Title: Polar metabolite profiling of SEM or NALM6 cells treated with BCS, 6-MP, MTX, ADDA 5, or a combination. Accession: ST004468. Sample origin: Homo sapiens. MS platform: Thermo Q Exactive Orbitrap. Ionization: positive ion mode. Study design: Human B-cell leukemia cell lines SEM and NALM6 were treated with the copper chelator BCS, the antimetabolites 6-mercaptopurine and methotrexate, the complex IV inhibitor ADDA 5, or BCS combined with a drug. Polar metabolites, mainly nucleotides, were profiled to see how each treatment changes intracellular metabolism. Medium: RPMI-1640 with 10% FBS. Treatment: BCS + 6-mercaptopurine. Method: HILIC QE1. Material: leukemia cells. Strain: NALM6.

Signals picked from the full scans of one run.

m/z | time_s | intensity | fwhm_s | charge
744.552 | 119 | 1.6e6 | 16 | 1
730.537 | 119 | 1.6e6 | 18 | 1
718.537 | 119 | 1.1e6 | 16 | 1
796.582 | 119 | 1.0e6 | 16 | 1
703.574 | 121 | 1.2e7 | 16 | -
311.185 | 121 | 7.7e6 | 10 | 1
442.037 | 121 | 7.1e6 | 8 | 1
474.009 | 121 | 3.9e6 | 10 | 1
472.339 | 121 | 2.9e6 | 13 | 1
446.992 | 121 | 2.4e6 | 10 | 1
475.087 | 121 | 1.9e6 | 14 | 1
239.127 | 121 | 1.8e6 | 10 | -
441.126 | 121 | 1.8e6 | 13 | 1
184.073 | 121 | 1.7e6 | 19 | -
299.161 | 121 | 1.5e6 | 10 | -
705.582 | 121 | 1.4e6 | 16 | -
384.771 | 121 | 1.3e6 | 13 | 2
444.308 | 121 | 1.2e6 | 14 | -
356.242 | 121 | 1.2e6 | 11 | -
462.966 | 121 | 1.0e6 | 8 | -
399.250 | 122 | 2.4e7 | 11 | 1
457.303 | 122 | 4.4e6 | 14 | 1
470.068 | 122 | 1.5e6 | 13 | 1
84.507 | 122 | 1.3e6 | 18 | -
82.052 | 122 | 1.1e6 | 8 | -
123.079 | 124 | 2.3e6 | 8 | -
125.084 | 124 | 2.2e6 | 21 | -
85.076 | 124 | 1.7e6 | 6 | -
83.060 | 124 | 1.6e6 | 35 | -
393.285 | 125 | 2.2e7 | 11 | 1
376.259 | 125 | 1.3e7 | 11 | 1
449.348 | 125 | 1.3e7 | 14 | 1
421.317 | 125 | 6.0e6 | 13 | 1
434.312 | 125 | 5.8e6 | 13 | 1
704.578 | 125 | 5.2e6 | 16 | -
352.159 | 125 | 2.3e6 | 11 | -
171.138 | 125 | 1.9e6 | 14 | 1
502.292 | 125 | 1.8e6 | 11 | 1
329.004 | 125 | 9.8e5 | 10 | -
348.064 | 127 | 2.1e7 | 14 | 1
335.105 | 127 | 6.7e6 | 8 | 1
149.059 | 127 | 6.3e6 | 11 | 1
160.042 | 127 | 5.2e6 | 10 | 1
264.078 | 127 | 3.3e6 | 10 | 1
176.070 | 127 | 3.2e6 | 8 | 1
701.558 | 127 | 2.3e6 | 16 | 1
370.046 | 127 | 2.2e6 | 11 | 1
330.054 | 127 | 2.1e6 | 11 | 1
315.122 | 127 | 1.6e6 | 8 | 1
332.149 | 127 | 1.2e6 | 8 | -
357.087 | 127 | 1.0e6 | 8 | -
226.180 | 129 | 1.8e7 | 10 | 1
244.190 | 129 | 1.0e7 | 8 | 1
74.096 | 129 | 5.4e6 | 14 | -
459.067 | 129 | 3.6e6 | 10 | 1
496.339 | 129 | 3.3e6 | 14 | 1
380.163 | 129 | 3.2e6 | 8 | 1
524.371 | 129 | 3.1e6 | 14 | 1
522.355 | 129 | 2.2e6 | 10 | 1
544.339 | 129 | 2.2e6 | 10 | 1
243.182 | 129 | 2.1e6 | 8 | 2
403.124 | 129 | 1.9e6 | 10 | 1
289.248 | 129 | 1.8e6 | 8 | -
198.185 | 129 | 1.3e6 | 11 | -
360.180 | 129 | 1.3e6 | 10 | -
378.075 | 129 | 1.0e6 | 13 | -
180.174 | 129 | 1.0e6 | 10 | -
302.243 | 129 | 1.0e6 | 8 | -
228.195 | 130 | 2.9e6 | 14 | 1
380.036 | 130 | 1.7e6 | 13 | -
309.226 | 130 | 1.6e6 | 8 | -
450.096 | 130 | 1.3e6 | 11 | -
163.075 | 130 | 1.3e6 | 13 | -
320.069 | 130 | 1.0e6 | 11 | -
212.164 | 132 | 2.7e6 | 8 | -
230.175 | 132 | 1.2e6 | 8 | -
336.155 | 135 | 7.9e6 | 6 | 1
251.185 | 135 | 3.8e6 | 10 | 1
123.079 | 135 | 2.3e6 | 13 | -
515.068 | 135 | 1.6e6 | 10 | 1
343.295 | 135 | 1.4e6 | 6 | -
431.101 | 135 | 1.3e6 | 11 | -
198.149 | 135 | 1.1e6 | 8 | -
368.036 | 135 | 9.8e5 | 8 | -
432.085 | 137 | 8.7e6 | 6 | 1
336.064 | 137 | 7.9e6 | 6 | 1
521.083 | 137 | 7.9e6 | 5 | 1
460.080 | 137 | 7.0e6 | 6 | 1
398.047 | 137 | 6.6e6 | 6 | 1
447.096 | 137 | 5.1e6 | 6 | 1
338.098 | 137 | 3.6e6 | 6 | 1
405.140 | 137 | 3.1e6 | 8 | 1
350.080 | 137 | 3.1e6 | 6 | -
222.123 | 137 | 2.8e6 | 6 | -
336.081 | 137 | 2.8e6 | 6 | -
344.227 | 137 | 2.1e6 | 5 | -
388.253 | 137 | 1.8e6 | 6 | -
431.036 | 137 | 1.5e6 | 5 | -
222.031 | 137 | 1.4e6 | 6 | -
423.150 | 137 | 1.2e6 | 5 | -
